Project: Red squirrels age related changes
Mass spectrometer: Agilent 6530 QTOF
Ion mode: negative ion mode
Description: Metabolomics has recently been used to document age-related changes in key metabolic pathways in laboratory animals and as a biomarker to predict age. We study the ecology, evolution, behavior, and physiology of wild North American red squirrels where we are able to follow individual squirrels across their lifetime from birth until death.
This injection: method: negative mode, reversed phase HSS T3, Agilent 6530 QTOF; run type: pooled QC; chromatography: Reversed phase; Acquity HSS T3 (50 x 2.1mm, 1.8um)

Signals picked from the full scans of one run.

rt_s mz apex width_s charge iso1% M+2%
29 162.839 1.0e4 4 1 6 30
29 160.842 1.1e4 3 - - -
30 272.959 3.3e4 3 1 30 35
30 174.956 2.0e4 4 - - -
30 288.937 1.4e4 3 1 19 -
30 262.930 1.1e4 3 1 27 60
30 148.950 1.1e4 3 1 16 42
31 158.978 7.2e4 3 1 16 15
31 226.965 4.0e4 3 1 18 16
32 362.940 5.4e4 3 1 18 17
32 294.953 3.0e4 3 1 17 18
32 430.928 1.9e4 2 1 18 18
32 566.902 1.7e4 2 1 21 18
32 498.915 1.6e4 2 1 25 23
32 634.890 1.4e4 3 1 22 -
32 702.876 9.7e3 2 1 26 22
33 588.898 1.3e5 3 1 10 4
33 656.886 8.7e4 3 1 10 4
33 724.873 7.3e4 2 1 13 5
33 792.861 5.8e4 2 1 15 -
33 860.848 4.0e4 2 1 17 -
33 928.835 3.0e4 2 - - -
33 996.823 2.2e4 2 1 18 -
33 826.854 1.8e4 2 - - -
33 758.867 1.7e4 2 - - -
33 894.842 1.4e4 2 - - -
33 808.836 9.2e3 2 - - -
33 690.880 9.2e3 2 - - -
33 112.986 3.0e5 4 1 3 -
33 248.960 1.9e5 3 1 5 -
33 316.948 1.8e5 3 1 6 2
33 452.924 1.4e5 3 1 8 3
33 384.936 1.4e5 3 1 7 -
33 520.911 1.3e5 3 1 9 3
33 180.972 6.9e4 3 1 5 2
33 604.872 1.7e4 2 1 11 -
33 536.884 1.5e4 3 1 9 11
33 672.859 1.3e4 2 - - -
33 468.897 1.2e4 3 - - -
33 740.847 1.2e4 2 - - -
33 962.829 1.2e4 2 - - -
34 510.882 2.5e4 2 - - -
34 714.845 1.4e4 3 - - -
34 526.865 1.3e4 2 - - -
34 102.957 7.0e4 3 - - -
34 306.919 5.9e4 2 - - -
34 238.931 5.9e4 2 - - -
34 296.890 4.2e4 2 - - -
34 374.906 3.4e4 2 - - -
34 442.894 2.7e4 2 - - -
34 298.887 2.6e4 2 - - -
34 364.877 2.6e4 2 - - -
34 240.929 1.9e4 2 - - -
34 308.916 1.8e4 2 - - -
34 170.944 1.8e4 4 - - -
34 366.875 1.6e4 2 - - -
34 376.903 1.2e4 4 - - -
34 490.824 1.1e4 2 - - -
34 492.821 1.0e4 2 - - -
34 444.892 9.4e3 2 - - -
35 286.862 3.7e4 3 - - -
35 288.859 3.2e4 2 - - -
35 228.903 2.5e4 3 - - -
35 104.954 2.0e4 4 - - -
35 230.900 1.6e4 3 - - -
35 290.856 1.1e4 2 - - -
35 472.763 9.8e3 2 - - -
35 278.830 3.6e4 2 - - -
35 218.874 1.6e4 2 - - -
35 346.818 1.3e4 2 - - -
35 344.821 9.8e3 2 - - -
36 276.833 2.7e4 2 - - -
37 123.966 1.0e4 2 - - -
40 118.997 1.9e4 3 - - -
41 133.014 2.6e5 3 - - -
41 377.086 1.4e5 3 1 13 34
41 254.982 8.4e4 3 - - -
41 264.058 2.8e4 3 1 15 35
41 435.045 2.6e4 3 - - -
41 119.035 2.2e4 4 1 5 -
41 149.045 1.7e4 3 - - -
41 437.042 1.7e4 3 1 15 20
41 425.081 1.7e4 3 1 20 -
41 199.037 1.5e4 3 - - -
41 228.081 1.3e4 3 - - -
41 115.004 1.3e4 3 - - -
41 286.041 1.3e4 3 - - -
41 207.050 1.2e4 3 - - -
41 343.997 1.2e4 3 - - -
41 539.138 1.1e4 3 - - -
41 243.061 9.7e3 3 - - -
41 173.092 9.6e3 3 - - -
41 231.061 9.4e3 3 - - -
41 493.002 9.3e3 3 - - -
41 167.020 2.6e4 3 - - -
41 144.030 2.0e4 3 - - -
42 105.019 2.0e4 4 - - -
42 202.973 2.3e4 3 - - -
42 279.039 2.0e4 3 - - -
43 145.014 1.8e5 3 - - -
43 197.807 4.0e4 7 1 3 47
43 101.025 3.1e4 3 1 5 -
43 87.009 1.1e4 4 - - -
43 195.811 3.2e4 7 1 3 -
43 270.960 3.0e4 4 1 7 36
43 359.026 1.8e4 3 1 14 -
43 175.025 1.5e4 3 - - -
43 381.009 1.1e4 3 - - -
43 328.919 9.7e3 4 1 8 69
44 248.979 6.6e4 4 - - -
44 448.993 2.4e4 3 1 17 -
44 191.020 1.2e6 3 1 7 2
44 405.030 1.6e5 3 1 12 4
44 427.011 5.4e4 3 1 14 5
44 619.039 3.5e4 2 1 20 9
44 111.009 3.1e4 3 1 6 -
44 641.021 2.6e4 2 1 20 8
44 250.976 2.1e4 4 1 9 -
44 663.003 1.1e4 3 1 22 11
45 310.969 3.4e4 4 1 8 9
45 524.978 1.6e4 3 1 16 -
45 288.988 1.1e4 4 - - -
45 332.950 1.0e4 5 - - -
47 147.029 1.2e4 4 - - -
51 173.009 4.2e4 7 1 8 -
51 146.983 3.3e4 7 - - -
51 129.019 1.1e4 4 1 7 -
51 144.030 9.6e3 8 - - -
51 148.980 9.5e3 10 - - -
52 201.038 9.2e4 11 1 7 -
52 269.087 5.0e4 11 1 11 3
52 208.974 2.4e4 13 1 6 7
52 313.051 1.0e4 11 1 13 -
52 126.998 1.0e4 12 - - -
52 89.110 4.1e4 3 - - -
52 187.042 3.0e4 5 1 9 -
52 125.001 2.7e4 12 - - -
54 128.035 1.8e5 4 - - -
54 240.049 1.6e4 5 1 15 -
54 129.035 1.4e4 3 1 13 -
54 308.098 9.4e3 4 1 14 -
55 145.014 7.4e4 6 - - -
55 101.025 1.4e4 6 1 6 -
56 243.061 1.2e4 4 1 12 -
56 279.041 1.2e4 5 - - -
58 135.029 2.3e4 15 - - -
59 179.056 5.5e4 6 - - -
59 205.035 1.1e4 4 - - -
59 89.025 6.9e5 5 1 4 1
59 189.041 9.5e3 5 - - -
60 167.020 3.0e4 7 1 8 -
61 133.050 1.1e4 9 1 7 -
61 147.028 9.3e3 7 - - -
61 303.036 2.2e4 7 1 13 -
61 115.003 2.2e4 4 - - -
62 191.019 8.5e5 6 1 6 1
62 310.969 3.5e4 5 1 9 9
62 111.009 2.1e4 7 1 6 -
62 427.011 9.3e3 5 1 15 8
63 405.029 5.0e4 4 1 14 5
63 288.987 2.7e4 4 - - -
63 248.979 1.1e4 7 1 7 34
66 135.031 3.8e4 6 1 6 -
71 197.807 1.2e4 11 - - -
73 128.035 8.1e4 5 - - -
75 115.003 1.2e4 5 1 6 -
77 151.026 5.6e4 7 1 8 -
80 180.066 8.5e4 5 1 10 1
80 117.019 8.5e4 6 1 5 -
80 424.136 9.5e3 3 1 28 -
81 279.039 6.9e4 6 1 11 34
82 209.011 1.2e4 5 1 9 -
83 243.061 1.6e4 6 1 12 -
83 289.067 1.2e4 5 1 12 -
84 189.040 1.6e4 7 1 10 -
91 160.842 1.6e4 65 - - -
91 161.044 2.7e4 13 1 8 -
92 117.019 1.5e4 5 1 6 -
92 215.035 1.4e4 12 1 8 -
92 103.040 2.5e4 10 1 6 -
92 171.027 1.4e4 12 - - -
92 229.068 1.2e4 10 1 14 -
94 162.838 1.4e4 65 - - -
96 207.086 1.3e4 6 1 13 -
97 130.087 6.2e4 10 1 8 1
97 198.074 1.0e4 10 - - -
97 205.036 9.7e3 8 - - -
103 129.060 3.9e4 10 - - -
109 371.120 9.1e3 6 1 18 -
112 267.074 4.0e5 6 1 12 2
112 535.155 9.0e4 4 1 24 5
112 303.050 6.2e4 6 1 13 33
112 335.061 2.5e4 8 1 16 3
112 557.136 2.1e4 4 1 27 -
112 365.041 1.7e4 8 1 13 7
112 96.960 1.1e4 16 - - -
112 325.032 1.1e4 12 1 14 33
133 142.051 1.5e4 6 - - -
134 207.076 9.1e3 9 1 17 -
137 167.047 1.3e4 12 1 8 -
140 115.040 5.9e4 13 1 6 -
152 232.059 2.0e4 9 - - -
154 188.986 4.9e5 7 1 7 5
154 164.071 1.8e5 8 1 10 1
154 400.962 9.4e3 6 - - -
156 117.055 1.5e4 8 1 7 -
174 136.991 9.7e3 5 1 5 7
185 117.056 2.1e4 7 1 7 -
188 160.842 9.4e3 57 - - -
188 172.991 1.1e5 6 1 7 -
189 461.094 1.2e4 8 1 22 7
203 218.103 6.0e4 8 1 10 2
216 461.094 1.8e4 5 1 21 5
216 117.056 8.2e4 6 1 6 -
218 212.002 1.4e4 7 - - -
220 145.051 8.4e4 7 1 7 1
220 271.070 1.9e4 9 1 17 -
221 261.041 1.4e4 8 - - -
221 203.083 3.3e5 7 1 13 24
221 407.173 7.7e4 5 1 26 48
221 429.155 2.6e4 6 1 27 51
221 239.059 2.6e4 6 1 16 56
235 181.050 5.7e4 7 1 10 2
236 254.081 2.2e4 5 1 15 35
237 218.105 2.0e4 4 1 14 -
239 203.001 1.1e4 7 - - -
246 285.062 4.9e5 10 1 13 2
246 571.131 1.2e5 4 1 25 7
246 307.043 2.8e4 12 1 13 -
246 593.112 2.4e4 4 1 25 13
246 409.927 9.4e3 4 1 17 60
248 160.842 9.9e3 8 1 5 102
257 258.992 5.8e4 17 - - -
261 269.067 4.5e4 9 1 13 -
268 129.056 1.8e5 9 1 6 -
270 197.043 9.3e3 10 - - -
283 242.997 4.1e4 14 1 11 6
293 129.056 2.3e5 9 1 6 -
295 330.096 1.0e4 7 1 18 -
295 236.009 9.8e3 8 1 14 32
295 178.051 5.4e5 6 1 10 1
295 357.109 3.2e4 5 1 20 3
295 379.091 2.1e4 5 1 21 4
295 246.038 1.7e4 8 1 12 -
295 214.027 1.3e4 6 1 12 34
296 338.893 1.5e4 5 1 12 85
299 160.842 9.7e3 14 - - -
310 137.024 1.2e4 6 1 10 -
314 273.008 1.9e4 13 1 12 7
328 137.037 1.7e4 5 1 13 -
328 205.025 1.1e4 6 1 12 -
339 131.071 3.7e4 5 1 7 -
346 192.066 7.0e4 5 1 12 2
346 299.077 1.4e4 7 1 15 3
346 212.979 2.9e4 17 - - -
347 168.989 2.1e4 10 - - -
350 250.072 1.0e4 6 1 18 4
352 159.066 1.4e4 5 1 9 -
354 165.019 4.2e4 9 1 10 2
379 131.071 1.3e4 5 1 7 -
390 361.131 1.2e4 5 1 21 6
393 131.071 2.0e4 6 1 9 -
396 249.088 1.3e4 5 1 16 -
400 165.055 6.0e4 5 1 10 2
404 345.134 1.6e4 5 1 27 5
431 199.007 1.9e4 18 1 12 -
434 165.055 4.2e4 5 1 12 -
435 211.061 9.4e3 5 1 13 -
440 172.098 3.2e4 5 1 9 1
453 345.135 4.5e4 5 1 22 4
454 204.066 9.5e3 6 1 18 -
472 206.082 2.4e4 5 1 14 2
480 295.082 3.4e4 6 1 17 3
486 245.093 2.5e4 5 1 15 3
495 112.986 1.6e4 295 - - -
504 137.024 2.7e4 7 1 10 -
507 173.081 3.4e4 5 1 9 -
517 413.122 3.8e4 8 1 25 5
517 403.093 1.1e4 9 - - -
519 345.135 1.2e6 6 1 22 3
519 691.278 1.1e6 4 1 43 11
519 713.260 1.4e5 5 1 41 11
519 381.112 1.1e5 6 1 21 33
519 505.976 1.4e4 5 1 22 93
519 816.143 1.1e4 5 1 44 73
526 204.066 1.4e4 5 1 13 -
528 311.092 2.9e4 5 1 20 4
544 347.150 1.3e5 5 1 21 4
544 383.127 1.6e4 5 1 22 35
544 415.138 1.1e4 5 1 26 -
544 695.308 9.1e3 3 1 41 13
545 405.116 1.0e4 6 1 21 18
582 175.097 1.0e4 5 1 9 -
638 203.129 1.1e4 5 1 10 -
639 179.035 1.9e4 5 1 11 -
642 473.146 5.4e4 5 1 26 6
656 187.097 1.8e5 5 1 10 2
656 209.079 1.6e4 6 1 10 3
690 309.101 3.3e4 14 1 14 8
705 509.240 1.7e4 5 1 29 -
712 829.305 1.1e4 22 2 82 -
715 159.102 1.1e4 5 1 12 -
724 389.124 1.3e4 5 1 24 6
729 155.071 2.4e4 5 1 9 -
736 157.087 2.5e4 9 1 9 -
736 527.250 2.0e4 5 1 29 8
757 345.156 5.7e4 5 1 20 3
767 507.224 1.2e4 5 1 29 -
787 511.254 1.7e4 5 1 28 11
790 385.187 1.6e4 5 1 19 8
790 201.113 1.2e4 5 1 12 -
797 159.102 4.9e4 5 1 8 -
815 395.164 1.1e4 5 1 21 35
820 513.271 1.5e4 6 1 28 9
824 185.118 1.3e4 5 1 13 -
841 513.271 2.0e4 5 1 27 7
842 407.208 1.0e5 5 1 24 7
842 397.179 5.8e4 6 1 23 36
845 689.301 1.1e4 7 1 35 -
847 493.244 4.1e4 5 1 28 7
847 687.287 1.9e4 7 1 34 -
849 157.087 3.6e4 5 1 9 2
858 359.171 1.9e4 6 1 20 -
863 689.303 2.4e4 6 1 37 11
891 511.255 1.4e4 6 1 28 -
902 511.255 1.5e4 6 1 32 -
906 215.129 1.3e4 5 1 13 -
906 183.102 1.7e4 9 1 15 -
908 513.271 2.0e4 6 1 30 8
913 229.145 2.4e5 5 1 12 2
913 297.132 2.1e4 6 1 16 -
930 453.214 1.2e4 5 1 29 7
936 513.271 1.3e4 6 - - -
937 185.118 1.7e4 6 1 15 -
948 511.255 1.4e4 11 - - -
956 513.271 1.3e4 11 - - -
960 242.176 9.4e3 5 1 20 -
960 495.260 9.4e3 5 1 30 -
963 185.118 1.4e5 5 1 10 -
963 253.107 1.1e4 6 1 11 -
964 497.276 9.2e3 5 1 27 9
965 307.061 2.5e4 24 1 20 -
972 511.255 4.2e4 5 1 35 -
972 497.275 2.2e4 5 1 28 7
983 549.235 9.1e3 5 1 32 9
991 455.229 6.0e4 5 1 25 5
1001 511.256 1.2e4 5 1 28 -
1002 299.186 1.3e4 4 1 18 -
1017 329.234 1.0e4 5 1 21 -
1020 343.177 9.7e4 5 1 19 3
1028 185.118 1.6e4 9 1 11 -
1034 301.202 3.9e4 5 1 16 3
1038 319.176 9.5e3 5 1 19 -
1048 309.171 9.6e3 5 1 19 -
1050 187.134 1.3e5 5 1 11 1
1050 255.121 1.1e4 5 1 13 -
1053 194.082 5.1e4 6 1 12 -
1055 293.176 1.6e4 5 1 22 5
1058 287.223 4.3e4 5 1 18 2
1065 495.261 9.4e3 6 1 30 11
1104 660.168 1.4e4 6 1 40 10
1115 435.204 2.3e5 5 1 25 5
1115 514.286 6.4e5 9 1 29 9
1115 471.180 1.2e4 6 1 26 37
1116 503.191 1.1e4 6 - - -
1117 582.272 2.1e4 11 - - -
1121 215.165 9.1e3 5 1 15 -
1126 333.192 1.3e4 5 1 20 -
1128 673.308 1.1e4 10 1 38 12
1139 578.355 1.6e4 6 1 32 8
1144 541.338 1.4e4 5 1 35 8
1147 371.208 9.9e3 5 1 20 5
1150 112.986 2.0e4 746 - - -
1157 371.208 1.9e4 5 1 24 5
1163 416.302 2.8e4 5 1 25 5
1166 437.219 2.0e5 5 1 23 4
1166 505.205 1.2e4 6 1 30 10
1166 473.196 9.5e3 5 1 24 37
1168 387.182 1.3e4 6 1 24 -
1180 347.207 1.2e4 5 1 18 -
1181 525.344 6.0e4 4 1 35 6
1181 515.314 1.7e4 5 1 33 37
1183 311.223 1.4e4 5 1 20 -
1188 375.202 9.7e3 7 - - -
1188 411.202 2.5e4 5 1 25 6
1192 239.165 9.1e3 5 1 19 -
1201 347.208 7.2e4 5 1 19 4
1201 525.345 4.0e5 5 1 32 6
1201 515.315 8.7e4 5 1 29 35
1201 995.659 2.2e4 4 1 58 50
1204 495.260 1.7e4 5 1 31 8
1213 498.290 6.9e4 11 1 30 9
1215 311.223 9.9e3 5 1 19 -
1220 611.380 1.2e4 5 1 35 9
1223 313.238 3.7e4 5 1 19 3
1225 385.224 1.2e5 5 1 21 4
1227 221.154 1.0e4 5 1 16 -
1232 397.224 1.1e5 5 1 23 5
1232 612.317 1.2e4 5 1 40 10
1232 465.211 9.2e3 5 1 22 6
